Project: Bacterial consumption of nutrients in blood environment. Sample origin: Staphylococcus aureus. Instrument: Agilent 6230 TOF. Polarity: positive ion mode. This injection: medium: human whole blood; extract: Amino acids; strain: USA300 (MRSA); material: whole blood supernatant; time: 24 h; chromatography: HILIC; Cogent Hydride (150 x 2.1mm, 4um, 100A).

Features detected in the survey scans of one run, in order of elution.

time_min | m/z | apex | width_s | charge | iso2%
15.71 | 205.053 | 1.5e4 | 38 | - | -
15.71 | 272.089 | 1.1e4 | 39 | - | -
15.71 | 216.077 | 8.3e3 | 16 | - | -
15.73 | 127.031 | 3.7e4 | 99 | - | -
15.73 | 76.037 | 1.6e4 | 93 | - | -
15.73 | 200.026 | 1.3e4 | 19 | - | -
15.73 | 302.967 | 1.0e4 | 17 | - | -
15.73 | 176.042 | 8.9e3 | 112 | - | -
15.73 | 219.059 | 8.3e3 | 27 | - | -
15.73 | 293.042 | 7.1e3 | 22 | - | -
15.75 | 199.023 | 2.9e4 | 10 | - | -
15.75 | 315.030 | 1.1e4 | 41 | - | -
15.75 | 171.074 | 1.1e4 | 18 | - | -
15.75 | 307.127 | 1.0e4 | 11 | - | -
15.75 | 238.114 | 9.9e3 | 89 | - | -
15.75 | 189.058 | 7.9e3 | 9 | - | -
15.75 | 319.141 | 7.5e3 | 7 | - | -
15.75 | 191.056 | 6.8e3 | 12 | - | -
15.76 | 215.107 | 1.6e4 | 56 | - | -
15.76 | 271.096 | 1.5e4 | 21 | - | -
15.76 | 84.995 | 1.2e4 | 16 | - | -
15.76 | 184.550 | 1.2e4 | 483 | - | -
15.76 | 285.098 | 1.1e4 | 17 | - | -
15.76 | 345.013 | 7.3e3 | 56 | - | -
15.76 | 115.552 | 6.4e3 | 55 | - | -
15.78 | 203.059 | 1.8e4 | 68 | - | -
15.78 | 252.994 | 1.1e4 | 7 | - | -
15.78 | 171.077 | 9.3e3 | 16 | - | -
15.78 | 142.072 | 9.1e3 | 61 | - | -
15.78 | 179.541 | 8.4e3 | 241 | - | -
15.78 | 520.343 | 6.9e3 | 67 | - | -
15.80 | 378.951 | 1.5e4 | 401 | - | -
15.80 | 305.114 | 1.2e4 | 11 | - | -
15.80 | 272.967 | 7.8e3 | 70 | - | -
15.80 | 277.097 | 7.2e3 | 37 | - | -
15.80 | 147.005 | 6.7e3 | 13 | - | -
15.80 | 204.033 | 6.4e3 | 13 | - | -
15.80 | 68.020 | 6.3e3 | 39 | - | -
15.81 | 229.116 | 2.0e4 | 221 | - | -
15.81 | 112.554 | 1.1e4 | 43 | - | -
15.81 | 56.974 | 9.3e3 | 92 | - | -
15.81 | 276.084 | 8.6e3 | 85 | - | -
15.83 | 241.102 | 3.6e4 | 34 | - | -
15.83 | 228.098 | 2.6e4 | 35 | - | -
15.83 | 233.073 | 1.4e4 | 7 | - | -
15.83 | 235.078 | 1.0e4 | 5 | - | -
15.83 | 321.026 | 7.6e3 | 19 | - | -
15.83 | 352.961 | 6.6e3 | 22 | - | -
15.85 | 291.095 | 1.3e4 | 46 | - | -
15.85 | 232.103 | 1.1e4 | 35 | - | -
15.85 | 249.089 | 9.5e3 | 31 | - | -
15.86 | 149.579 | 1.1e4 | 196 | - | -
15.86 | 280.177 | 6.9e3 | 9 | - | -
15.88 | 222.106 | 1.0e4 | 34 | - | -
15.88 | 362.983 | 7.1e3 | 44 | - | -
15.90 | 199.020 | 2.8e4 | 15 | - | -
15.90 | 273.078 | 9.4e3 | 19 | - | -
15.91 | 104.060 | 6.6e3 | 25 | - | -
15.93 | 198.117 | 1.7e4 | 177 | - | -
15.93 | 233.107 | 1.0e4 | 20 | - | -
15.93 | 315.025 | 8.2e3 | 12 | - | -
15.95 | 113.047 | 8.4e3 | 56 | - | -
15.95 | 412.971 | 6.8e3 | 15 | - | -
15.98 | 233.056 | 1.5e4 | 20 | - | -
15.98 | 337.056 | 1.2e4 | 62 | - | -
15.98 | 146.574 | 6.3e3 | 16 | - | -
16.01 | 303.093 | 1.6e4 | 384 | - | -
16.01 | 223.091 | 1.4e4 | 43 | - | -
16.01 | 362.978 | 7.7e3 | 45 | - | -
16.01 | 322.242 | 7.4e3 | 19 | - | -
16.05 | 293.106 | 1.9e4 | 106 | - | -
16.05 | 210.103 | 1.8e4 | 12 | - | -
16.06 | 144.120 | 1.4e4 | 181 | - | -
16.06 | 315.031 | 9.0e3 | 13 | - | -
16.06 | 204.028 | 7.2e3 | 12 | - | -
16.06 | 235.166 | 6.3e3 | 11 | - | -
16.08 | 132.079 | 2.8e4 | 17 | - | -
16.08 | 271.100 | 1.7e4 | 17 | - | -
16.08 | 305.111 | 1.3e4 | 23 | - | -
16.08 | 67.522 | 6.4e3 | 30 | - | -
16.10 | 199.016 | 2.8e4 | 7 | - | -
16.10 | 200.007 | 1.4e4 | 4 | - | -
16.11 | 279.090 | 1.3e4 | 24 | - | -
16.13 | 399.249 | 8.4e3 | 56 | - | -
16.15 | 246.062 | 2.1e4 | 260 | - | -
16.15 | 336.323 | 8.0e3 | 385 | - | -
16.15 | 339.209 | 6.4e3 | 99 | - | -
16.16 | 248.086 | 1.3e4 | 12 | - | -
16.18 | 294.016 | 8.3e3 | 28 | - | -
16.18 | 240.117 | 6.3e3 | 21 | - | -
16.20 | 219.132 | 7.2e3 | 15 | - | -
16.21 | 203.062 | 1.6e4 | 8 | - | -
16.21 | 321.028 | 8.5e3 | 101 | - | -
16.23 | 322.184 | 1.7e4 | 41 | - | -
16.26 | 248.083 | 1.2e4 | 12 | - | -
16.26 | 192.059 | 9.4e3 | 12 | - | -
16.26 | 178.121 | 8.7e3 | 23 | - | -
16.26 | 204.031 | 6.7e3 | 9 | - | -
16.28 | 210.106 | 1.9e4 | 9 | - | -
16.28 | 159.006 | 1.6e4 | 9 | - | -
16.28 | 319.138 | 7.9e3 | 49 | - | -
16.31 | 200.050 | 1.2e4 | 60 | - | -
16.31 | 252.994 | 8.5e3 | 12 | - | -
16.33 | 273.077 | 9.4e3 | 17 | - | -
16.35 | 127.047 | 2.8e4 | 6 | - | -
16.35 | 287.092 | 1.2e4 | 7 | - | -
16.36 | 171.079 | 1.0e4 | 27 | - | -
16.36 | 316.977 | 6.6e3 | 37 | - | -
16.38 | 241.096 | 3.5e4 | 26 | - | -
16.40 | 305.112 | 1.2e4 | 17 | - | -
16.40 | 205.055 | 1.1e4 | 10 | - | -
16.40 | 302.972 | 8.7e3 | 33 | - | -
16.41 | 199.017 | 2.4e4 | 44 | - | -
16.41 | 352.957 | 7.1e3 | 80 | - | -
16.41 | 345.016 | 6.5e3 | 23 | - | -
16.41 | 192.101 | 6.3e3 | 18 | - | -
16.43 | 285.099 | 1.1e4 | 27 | - | -
16.43 | 204.026 | 6.8e3 | 15 | - | -
16.43 | 235.131 | 6.8e3 | 11 | - | -
16.45 | 314.001 | 8.6e3 | 9 | - | -
16.46 | 279.090 | 1.3e4 | 39 | - | -
16.46 | 84.995 | 1.1e4 | 33 | - | -
16.50 | 199.128 | 8.6e3 | 74 | - | -
16.50 | 133.559 | 7.0e3 | 170 | - | -
16.51 | 159.007 | 1.8e4 | 9 | - | -
16.51 | 254.102 | 7.1e3 | 17 | - | -
16.53 | 172.085 | 9.2e3 | 64 | - | -
16.53 | 178.127 | 8.0e3 | 20 | - | -
16.55 | 144.119 | 1.5e4 | 54 | - | -
16.55 | 251.110 | 9.6e3 | 27 | - | -
16.55 | 113.050 | 6.9e3 | 14 | - | -
16.56 | 159.008 | 2.0e4 | 30 | - | -
16.56 | 205.052 | 1.2e4 | 32 | - | -
16.56 | 171.075 | 9.6e3 | 8 | - | -
16.56 | 315.024 | 9.1e3 | 41 | - | -
16.56 | 199.081 | 8.6e3 | 9 | - | -
16.58 | 248.084 | 1.2e4 | 22 | - | -
16.58 | 170.077 | 1.2e4 | 63 | - | -
16.60 | 192.055 | 8.4e3 | 29 | - | -
16.60 | 150.571 | 7.1e3 | 96 | - | -
16.61 | 270.110 | 1.3e4 | 228 | - | -
16.61 | 175.032 | 8.1e3 | 12 | - | -
16.61 | 294.018 | 7.7e3 | 48 | - | -
16.61 | 216.078 | 7.1e3 | 11 | - | -
16.61 | 399.244 | 6.7e3 | 9 | - | -
16.63 | 182.103 | 2.4e4 | 51 | - | -
16.63 | 307.118 | 1.1e4 | 8 | - | -
16.63 | 212.097 | 6.8e3 | 18 | - | -
16.65 | 291.093 | 1.1e4 | 27 | - | -
16.65 | 270.114 | 1.0e4 | 9 | - | -
16.66 | 273.079 | 8.6e3 | 6 | - | -
16.68 | 311.145 | 7.2e3 | 40 | - | -
16.70 | 112.554 | 1.1e4 | 59 | - | -
16.70 | 262.086 | 1.1e4 | 28 | - | -
16.71 | 251.108 | 9.5e3 | 9 | - | -
16.73 | 127.069 | 3.0e4 | 99 | - | -
16.73 | 171.078 | 1.2e4 | 13 | - | -
16.75 | 241.093 | 3.3e4 | 15 | - | -
16.75 | 520.343 | 7.0e3 | 47 | - | -
16.76 | 209.185 | 7.8e3 | 76 | - | -
16.78 | 293.041 | 6.4e3 | 38 | - | -
16.80 | 142.070 | 8.3e3 | 11 | - | -
16.80 | 362.980 | 6.5e3 | 14 | - | -
16.81 | 235.165 | 6.6e3 | 12 | - | -
16.83 | 249.089 | 9.3e3 | 22 | - | -
16.83 | 104.059 | 6.8e3 | 6 | - | -
16.83 | 204.028 | 6.8e3 | 21 | - | -
16.85 | 293.170 | 9.4e3 | 8 | - | -
16.85 | 189.059 | 7.5e3 | 24 | - | -
16.86 | 221.112 | 2.3e4 | 10 | - | -
16.86 | 115.080 | 1.1e4 | 4 | - | -
16.86 | 191.058 | 6.5e3 | 19 | - | -
16.88 | 221.067 | 1.1e4 | 27 | - | -
16.88 | 232.103 | 1.0e4 | 36 | - | -
16.88 | 272.096 | 9.2e3 | 42 | - | -
16.88 | 272.966 | 6.4e3 | 67 | - | -
16.91 | 216.081 | 7.3e3 | 16 | - | -
16.93 | 199.127 | 8.1e3 | 20 | - | -
16.93 | 236.088 | 7.6e3 | 20 | - | -
16.95 | 127.047 | 2.7e4 | 13 | - | -
16.95 | 302.968 | 8.4e3 | 23 | - | -
16.95 | 281.123 | 6.4e3 | 7 | - | -
16.98 | 171.078 | 1.0e4 | 11 | - | -
16.98 | 113.047 | 8.2e3 | 69 | - | -
16.98 | 191.063 | 7.5e3 | 9 | - | -
16.98 | 254.107 | 7.4e3 | 24 | - | -
17.00 | 279.092 | 1.1e4 | 13 | - | -
17.00 | 251.112 | 1.1e4 | 24 | - | -
17.00 | 313.162 | 6.6e3 | 26 | - | -
17.01 | 104.106 | 1.5e4 | 12 | - | -
17.01 | 337.053 | 9.9e3 | 9 | - | -
17.03 | 248.085 | 1.3e4 | 9 | - | -
17.03 | 212.101 | 6.7e3 | 24 | - | -
17.05 | 115.080 | 1.1e4 | 14 | - | -
17.05 | 232.103 | 1.1e4 | 6 | - | -
17.05 | 84.995 | 1.0e4 | 4 | - | -
17.08 | 104.102 | 1.5e4 | 24 | - | -
17.10 | 295.139 | 1.0e4 | 5 | - | -
17.10 | 362.978 | 6.7e3 | 24 | - | -
17.10 | 490.225 | 6.3e3 | 41 | - | -
